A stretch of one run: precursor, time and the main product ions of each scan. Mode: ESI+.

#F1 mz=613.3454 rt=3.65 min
mass,Height
613.3406,999
303.0503,48

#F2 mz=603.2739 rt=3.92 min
mass,Height
433.1797,80
416.1657,290
415.1627,999
281.0930,52
263.0798,316
246.0728,107
245.0701,801
228.0626,82
227.0588,630

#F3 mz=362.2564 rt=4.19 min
mass,Height
362.2513,102
244.1645,146
243.1601,999
153.1253,76
135.1163,111
107.0876,64

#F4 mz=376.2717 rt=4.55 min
mass,Height
376.2699,138
258.1797,232
257.1750,999
167.1401,41
149.1354,69
111.0842,45

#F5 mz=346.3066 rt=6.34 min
mass,Height
346.3064,124
254.2478,59
228.2049,215
227.1998,999
109.1000,53

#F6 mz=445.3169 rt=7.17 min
mass,Height
445.3123,999
325.2749,55

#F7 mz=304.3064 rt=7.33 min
mass,Height
304.3021,465
213.2410,124
212.2385,999
92.0584,21
91.0553,259

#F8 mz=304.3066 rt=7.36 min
mass,Height
213.2396,125
212.2379,999
92.0578,28
91.0551,254

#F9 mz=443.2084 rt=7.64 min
mass,Height
443.2037,999
399.2145,35
363.2468,141
319.2243,40
195.0577,62
142.9396,252

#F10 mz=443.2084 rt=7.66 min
mass,Height
443.2026,999
419.1749,51
363.2464,48
175.0542,47
142.9365,172

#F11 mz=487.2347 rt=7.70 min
mass,Height
487.2303,999
438.1957,37
437.1869,117
420.1790,58
419.1770,245
407.2765,62
402.1709,110
401.1650,126
383.1575,217
367.2800,56
366.1430,64
365.1457,81
142.9398,112

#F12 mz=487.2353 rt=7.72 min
mass,Height
487.2301,999
438.1920,36
437.1870,116
420.1826,42
419.1761,170
407.2720,59
402.1673,26
401.1658,97
384.1568,41
383.1547,94
367.2835,41
366.1377,33
365.1449,72
142.9387,129

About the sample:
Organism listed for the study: Homo sapiens
Mass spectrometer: maXis
Sample: health: no asthma; material: child mattress dust
Dataset: Mattress Dust
